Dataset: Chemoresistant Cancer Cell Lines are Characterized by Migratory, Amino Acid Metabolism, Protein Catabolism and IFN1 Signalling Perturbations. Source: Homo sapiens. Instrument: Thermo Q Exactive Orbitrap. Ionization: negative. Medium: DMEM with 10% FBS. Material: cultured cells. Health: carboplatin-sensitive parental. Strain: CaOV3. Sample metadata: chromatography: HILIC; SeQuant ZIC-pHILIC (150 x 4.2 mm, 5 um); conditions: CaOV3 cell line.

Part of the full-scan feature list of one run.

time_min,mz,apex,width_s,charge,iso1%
10.58,316.864,1.3e7,24,-,-
10.58,314.866,1.0e7,25,-,-
10.58,405.796,5.7e6,16,-,-
10.60,128.025,2.5e7,25,1,5
10.63,407.166,6.6e6,19,-,-
10.64,278.124,1.4e7,17,-,-
10.66,227.931,1.8e7,70,-,-
10.70,128.016,1.3e7,5,-,-
10.76,128.051,1.4e7,10,-,-
10.78,320.043,6.2e6,10,1,31
10.79,130.087,4.6e8,15,1,7
10.81,279.059,2.8e7,27,1,13
10.82,225.933,2.2e7,67,1,8
10.82,128.015,1.1e7,5,-,-
10.84,223.798,4.6e7,63,-,-
10.84,221.800,3.3e7,62,-,-
10.84,225.795,2.7e7,62,-,-
10.84,227.793,6.5e6,62,-,-
10.88,128.020,7.2e6,5,-,-
10.90,132.868,2.4e7,95,-,-
10.90,150.017,8.0e6,22,-,-
10.91,134.865,2.5e7,28,-,-
10.93,232.763,6.3e6,10,-,-
10.96,146.046,5.9e7,13,1,6
11.03,383.697,7.8e6,51,-,-
11.03,385.695,6.6e6,55,-,-
11.05,144.030,6.6e6,12,-,-
11.05,90.027,5.4e6,5,-,-
11.12,278.124,1.7e7,15,1,13
11.15,148.043,1.2e8,12,1,5
11.28,189.040,1.2e7,14,1,8
11.34,176.002,6.8e6,17,1,7
11.35,203.082,1.1e8,16,1,12
11.37,225.064,1.3e7,18,-,-
11.40,312.730,1.1e7,39,1,3
11.40,310.733,5.3e6,40,-,-
11.53,294.764,2.6e7,63,-,-
11.53,292.767,1.7e7,62,-,-
11.53,296.762,1.7e7,47,-,-
11.53,232.763,9.5e6,14,-,-
11.53,234.761,6.6e6,15,-,-
11.53,230.766,6.0e6,13,-,-
11.58,145.073,7.2e6,8,-,-
11.62,145.031,1.2e7,6,-,-
11.67,151.026,6.2e6,14,-,-
11.71,121.050,8.4e6,12,-,-
11.76,145.031,1.2e7,12,-,-
11.77,212.834,7.7e6,51,-,-
11.81,145.070,1.8e7,6,-,-
11.81,145.027,1.6e7,5,-,-
11.81,145.034,1.1e7,10,-,-
11.85,145.062,2.3e7,27,-,-
11.85,331.881,8.6e6,25,-,-
11.87,145.060,2.2e7,24,-,-
11.88,147.054,2.8e7,29,1,7
11.90,242.948,8.7e6,18,-,-
11.90,244.946,5.4e6,33,-,-
11.91,101.060,3.3e7,28,1,9
11.93,145.050,3.5e9,29,1,7
11.93,333.879,1.1e7,25,-,-
11.93,313.090,5.9e6,16,-,-
11.96,167.032,3.3e7,23,1,8
11.96,145.073,1.3e7,13,-,-
11.96,207.025,1.1e7,22,-,-
11.96,229.033,1.1e7,22,-,-
11.96,145.023,5.8e6,5,-,-
11.97,145.038,2.1e7,30,-,-
11.97,145.066,1.6e7,7,-,-
11.99,272.996,7.3e6,18,-,-
12.05,145.028,7.0e6,5,-,-
12.06,223.798,3.5e7,28,-,-
12.06,225.795,2.1e7,33,-,-
12.08,134.865,3.1e7,44,-,-
12.08,132.868,3.0e7,44,-,-
12.08,221.800,2.3e7,29,-,-
12.08,136.863,1.1e7,44,-,-
12.14,116.071,2.9e8,15,1,6
12.14,89.024,6.7e7,13,-,-
12.14,156.064,6.0e6,15,-,-
12.32,89.024,6.1e7,6,-,-
12.35,114.901,7.3e6,43,-,-
12.41,114.056,3.5e7,15,1,6
12.45,100.985,3.0e7,31,-,-
12.50,89.024,5.3e7,6,-,-
12.50,214.832,8.9e6,97,-,-
12.58,100.985,3.3e7,7,-,-
12.61,89.024,5.2e7,15,-,-
12.67,100.985,3.5e7,18,-,-
12.71,135.030,1.1e7,12,-,-
12.79,202.048,6.2e7,16,1,10
12.79,242.041,3.8e7,17,1,10
12.79,308.012,3.2e7,17,-,-
12.79,348.005,1.9e7,18,1,13
12.79,519.940,9.1e6,21,1,17
12.79,405.103,7.3e6,12,1,27
12.79,383.122,7.0e6,11,1,27
12.80,180.066,2.2e8,15,1,10
12.80,413.976,1.9e7,17,1,11
12.80,145.031,1.0e7,7,-,-
12.80,145.071,1.0e7,6,-,-
12.80,453.969,9.9e6,19,-,-
12.80,342.119,8.4e6,14,1,22
12.85,374.436,6.9e6,25,-,-
12.85,407.422,6.9e6,25,-,-
12.88,145.066,1.6e7,14,-,-
12.88,348.106,6.9e6,11,1,24
12.89,354.440,8.3e6,24,-,-
12.89,370.087,6.6e6,11,1,20
12.89,251.014,6.4e6,14,-,-
12.89,392.069,5.6e6,8,-,-
12.91,145.050,3.3e9,15,1,7
12.91,101.060,3.6e7,14,-,-
12.91,427.417,5.3e6,25,-,-
12.92,89.024,4.1e7,26,-,-
12.92,313.090,8.2e6,9,1,11
12.94,167.032,5.9e7,14,1,7
12.94,145.060,2.6e7,14,-,-
12.94,229.033,1.7e7,14,1,13
12.95,207.025,3.0e7,14,-,-
12.95,272.996,2.4e7,14,1,11
12.95,145.035,1.2e7,10,-,-
12.95,333.879,9.4e6,14,-,-
12.95,378.960,9.1e6,11,1,13
12.95,331.881,7.6e6,14,-,-
12.97,145.072,2.4e7,9,1,7
12.97,145.031,2.1e7,11,-,-
12.97,312.989,1.2e7,13,-,-
13.15,100.985,4.6e7,16,-,-
13.32,100.985,5.0e7,13,-,-
13.32,89.024,3.6e7,5,-,-
13.36,89.024,3.4e7,7,-,-
13.47,164.038,6.7e6,16,-,-
13.50,89.024,3.3e7,26,-,-
13.56,135.030,5.4e7,15,1,5
13.56,161.045,5.3e6,24,-,-
13.59,179.056,3.6e7,24,-,-
13.60,153.017,8.2e6,21,1,7
13.63,250.093,6.0e6,15,1,14
13.63,302.085,5.9e6,16,1,14
13.66,280.103,3.3e7,16,1,13
13.80,100.985,5.2e7,13,-,-
13.80,308.098,2.4e7,15,-,-
13.80,330.080,7.5e6,14,1,13
13.85,318.095,2.4e7,14,1,11
13.85,171.006,7.3e6,13,-,-
13.95,181.071,4.0e7,16,1,7
13.97,100.985,5.8e7,10,-,-
14.01,228.931,1.4e8,89,-,-
14.01,100.985,6.2e7,5,1,2
14.01,122.967,4.3e7,101,-,-
14.01,166.957,3.9e7,94,1,3
14.01,184.968,3.9e7,91,-,-
14.01,389.876,8.7e6,43,1,8
14.01,348.387,5.4e6,44,-,-
14.03,400.867,1.2e8,81,1,6
14.03,188.939,1.1e8,92,-,-
14.03,294.903,1.1e8,85,-,-
14.03,334.896,8.7e7,84,-,-
14.03,144.975,5.2e7,83,-,-
14.03,347.885,5.1e7,79,-,-
14.03,367.881,4.0e7,45,-,-
14.03,612.795,3.3e7,75,-,-
14.03,440.859,2.8e7,82,-,-
14.03,140.978,1.1e7,92,-,-
14.03,559.813,6.3e6,29,-,-
14.04,162.960,7.7e7,92,-,-
14.04,206.950,3.5e7,90,-,-
14.04,89.024,1.9e7,10,-,-
14.06,272.921,2.2e7,86,-,-
14.06,431.867,6.0e6,39,-,-
14.06,579.812,5.2e6,28,1,11
14.10,329.096,1.2e7,15,-,-
14.12,307.114,4.4e7,15,1,12
14.13,367.105,9.6e6,16,1,16
14.13,457.042,6.3e6,15,1,16
14.15,351.078,6.3e6,15,1,16
14.16,356.903,1.2e7,87,-,-
14.19,312.914,3.0e7,84,-,-
14.19,665.777,5.2e6,27,1,15
14.21,484.849,2.3e7,78,-,-
14.21,824.724,2.1e7,45,1,11
14.21,462.868,7.7e6,77,-,-
14.21,336.895,6.3e6,45,-,-
14.22,440.886,1.2e7,84,1,7
14.24,378.885,1.7e7,83,-,-
14.24,268.924,1.5e7,85,-,-
14.24,930.688,9.5e6,33,1,14
14.24,590.813,5.8e6,71,-,-
14.25,506.831,3.4e7,81,1,7
14.25,718.759,9.0e6,33,-,-
14.27,100.985,6.1e7,20,-,-
14.27,89.024,1.9e7,15,-,-
14.29,546.821,1.1e7,75,-,-
14.32,123.902,2.4e7,30,-,-
14.32,225.796,6.4e6,18,-,-
14.33,125.900,1.5e7,28,-,-
14.35,221.800,7.7e6,17,-,-
14.36,223.798,1.3e7,16,-,-
14.36,130.062,9.3e6,13,1,6
14.38,134.865,3.5e7,28,-,-
14.38,136.863,1.3e7,29,-,-
14.39,132.868,3.1e7,30,-,-
14.41,258.008,5.7e6,13,-,-
14.44,89.024,2.5e7,13,-,-
14.47,179.056,7.3e7,25,1,7
14.47,119.035,1.2e7,22,1,6
14.47,188.056,9.1e6,13,1,9
14.50,113.024,1.1e7,23,1,6
14.50,101.024,9.5e6,23,-,-
14.50,112.985,9.3e6,19,-,-
14.50,143.035,7.2e6,21,-,-
14.50,153.017,7.1e6,19,1,8
14.50,92.928,5.5e6,5,-,-
14.50,245.028,5.3e6,18,-,-
14.51,141.017,1.7e7,21,-,-
14.51,359.119,1.4e7,15,1,14
14.51,201.038,1.1e7,18,1,7
14.51,154.062,9.1e6,20,-,-
14.57,161.045,1.8e7,22,1,7
14.60,92.928,1.1e7,6,-,-
14.60,352.862,1.0e7,36,-,-
14.68,286.890,1.4e7,38,1,3
14.68,245.997,5.8e6,15,-,-
14.68,236.077,5.4e6,18,-,-
14.69,246.898,2.0e7,44,-,-
14.69,92.928,1.8e7,5,-,-
14.69,88.040,7.1e6,14,-,-
14.71,118.051,4.9e7,15,1,4
14.71,176.009,8.1e6,15,-,-
14.72,180.926,2.9e7,56,-,-
14.72,248.895,6.3e6,55,-,-
14.74,298.114,1.3e7,15,1,15
14.77,182.923,9.0e6,56,-,-
14.79,94.925,1.8e7,9,-,-
14.79,172.830,9.3e6,19,-,-
14.79,168.836,8.8e6,19,-,-
14.82,328.058,1.6e7,15,1,12
14.82,304.856,1.1e7,44,-,-
14.83,306.076,4.5e7,15,1,12
14.83,170.833,1.3e7,19,-,-
14.85,94.925,2.3e7,4,-,-
14.85,386.017,7.2e6,15,1,14
14.85,350.040,5.3e6,14,-,-
14.92,89.025,1.2e7,5,-,-
15.01,215.033,4.1e8,41,1,7
15.03,116.972,6.5e6,43,-,-
15.04,174.041,8.6e7,11,1,7
15.09,94.925,3.1e7,15,-,-
15.12,145.062,9.8e7,14,1,6
15.12,203.020,1.8e7,14,1,7
15.12,325.125,7.9e6,13,1,14
15.12,225.002,7.2e6,14,1,9
15.12,262.976,5.2e6,13,-,-
15.13,167.044,1.0e7,15,-,-
15.13,260.979,8.3e6,14,-,-
15.15,131.035,1.5e7,12,1,9
15.23,168.028,1.5e7,10,1,8
15.23,140.934,1.2e7,49,-,-
15.23,225.986,9.2e6,10,1,8
15.24,146.046,8.1e7,10,1,6
15.26,92.928,6.0e7,29,-,-
15.26,238.885,1.5e7,44,-,-
15.26,204.004,1.5e7,10,-,-
15.26,240.882,1.0e7,44,-,-
15.26,158.944,9.1e6,48,-,-
15.26,298.840,7.8e6,34,-,-
15.26,306.853,7.1e6,43,-,-
15.26,362.814,6.0e6,36,-,-
15.26,283.945,5.8e6,10,-,-
15.27,94.925,4.8e7,11,-,-
15.27,198.892,2.7e7,42,-,-
15.27,200.889,1.8e7,40,-,-
15.27,256.851,1.6e7,35,-,-
15.27,258.848,1.5e7,35,-,-
15.27,118.951,1.4e7,71,-,-
15.27,296.843,8.1e6,35,-,-
15.27,364.811,5.6e6,36,-,-
15.27,260.845,5.5e6,34,-,-
15.29,316.806,8.5e6,26,-,-
15.30,132.920,2.5e7,52,-,-
15.30,134.917,1.7e7,51,-,-
15.30,314.809,7.6e6,25,-,-
15.30,374.765,5.8e6,9,-,-
15.32,308.793,1.2e7,27,-,-
15.32,306.796,7.9e6,27,-,-
15.32,310.790,7.5e6,27,-,-
15.33,96.922,1.3e7,7,-,-
15.33,366.751,5.9e6,17,-,-
15.36,328.756,1.5e7,18,-,-
15.36,502.631,1.0e7,18,-,-
15.36,500.634,7.8e6,17,1,23
15.36,330.753,6.6e6,19,-,-
15.38,92.928,1.1e8,6,-,-
15.38,94.925,7.9e7,6,-,-
15.38,150.886,5.2e7,24,-,-
15.38,152.883,5.1e7,24,-,-
15.38,266.803,2.9e7,21,-,-
15.38,326.759,1.9e7,19,-,-
15.38,154.880,1.8e7,23,-,-
15.38,96.922,1.3e7,21,-,-
15.38,386.714,1.0e7,18,-,-
15.38,324.762,1.0e7,18,-,-
15.39,268.800,4.7e7,21,-,-
15.39,560.590,8.4e6,18,-,-
15.39,562.587,7.3e6,18,1,10
15.41,444.673,8.8e6,17,-,-
15.41,446.670,5.6e6,18,-,-
15.41,558.593,5.6e6,18,-,-
15.42,270.797,3.0e7,22,-,-
15.42,384.717,1.0e7,17,1,12
15.42,442.676,8.0e6,17,-,-
15.42,504.628,7.3e6,17,-,-
15.44,388.711,5.6e6,18,-,-
15.45,92.928,1.0e8,4,-,-
15.45,94.925,7.5e7,18,-,-
15.45,272.795,1.0e7,21,-,-
15.47,132.030,5.8e6,9,-,-
15.56,146.983,1.6e7,22,1,4
15.58,208.845,2.7e7,25,-,-
15.58,214.884,1.9e7,27,-,-
15.58,212.839,1.8e7,25,-,-
15.59,210.842,3.5e7,25,-,-
15.59,212.887,1.9e7,27,-,-
15.59,216.881,6.5e6,26,-,-
15.64,334.842,9.3e6,13,-,-
15.65,125.001,2.5e7,22,-,-
15.65,190.879,1.9e7,16,-,-
15.65,192.876,1.8e7,17,-,-
15.65,126.998,8.2e6,20,1,6
15.65,332.845,6.8e6,13,-,-
15.65,194.873,6.0e6,16,-,-
15.67,96.970,5.6e7,17,1,1
15.67,250.834,3.4e7,11,-,-
15.67,248.837,2.8e7,11,-,-
15.67,252.831,1.8e7,11,-,-
15.68,145.050,6.0e7,46,1,7
15.68,129.055,6.8e6,38,-,-
15.70,256.850,1.8e7,9,-,-
15.70,258.847,1.8e7,9,-,-
15.70,200.889,1.6e7,9,-,-
15.70,260.844,6.1e6,9,-,-
15.71,198.892,2.6e7,8,-,-
15.71,140.933,1.1e7,9,-,-
15.73,238.884,1.4e7,7,-,-
15.73,158.944,8.4e6,11,-,-
15.73,240.881,8.4e6,7,-,-
15.73,304.856,7.6e6,6,-,-
15.73,181.966,5.7e6,7,-,-
15.73,306.853,5.3e6,6,-,-
15.74,134.865,6.1e7,7,-,-
15.74,132.868,5.4e7,8,-,-
15.74,180.926,2.9e7,8,-,-
15.74,246.898,2.2e7,7,1,3
15.74,136.863,2.1e7,9,-,-
15.74,170.833,1.4e7,9,-,-
15.74,352.861,1.1e7,6,1,9
15.74,182.923,9.8e6,7,-,-
15.74,168.836,9.7e6,8,-,-
15.74,172.830,9.4e6,9,1,8
15.74,392.854,5.6e6,5,-,-
15.76,286.890,1.6e7,6,-,-
15.76,458.826,5.9e6,5,-,-
15.77,89.024,1.2e8,22,1,4
15.77,129.017,7.3e6,27,-,-
15.79,117.019,4.1e7,11,1,5
15.79,147.030,1.7e7,11,-,-
15.79,612.795,1.2e7,15,1,9
15.79,506.831,1.2e7,16,1,6
15.79,440.859,1.0e7,19,1,7
15.79,824.723,5.4e6,13,-,-
15.79,546.822,5.3e6,15,1,9
15.80,228.931,7.4e7,23,1,3
15.80,294.903,4.6e7,22,1,4
15.80,400.867,3.6e7,20,1,6
15.80,334.896,3.4e7,21,-,-
15.80,347.885,1.0e7,20,1,7
15.80,367.881,6.6e6,18,-,-
15.80,268.924,6.3e6,23,-,-
15.80,375.928,5.4e6,12,-,-
15.80,441.899,5.2e6,10,-,-
15.82,124.007,8.4e7,13,1,2
15.82,162.960,4.5e7,26,1,2
15.82,144.975,2.5e7,34,1,3
15.82,269.964,9.8e6,13,1,6
15.82,335.935,8.3e6,12,1,8
15.82,484.849,6.2e6,20,-,-
15.82,378.885,5.8e6,21,1,8
15.82,229.971,5.4e6,12,-,-
15.83,188.939,6.5e7,26,1,3
15.83,356.903,5.7e6,23,-,-
15.85,164.000,5.5e6,12,-,-
15.86,100.985,3.9e7,11,-,-
15.86,122.967,2.8e7,28,1,2
15.86,184.968,2.6e7,28,-,-
15.86,312.914,1.3e7,22,1,4
15.86,271.974,5.3e6,12,1,6
15.88,104.035,3.8e7,7,1,4
15.88,337.946,5.9e6,13,-,-
15.89,272.921,1.1e7,24,-,-
15.89,231.981,5.6e6,13,1,8
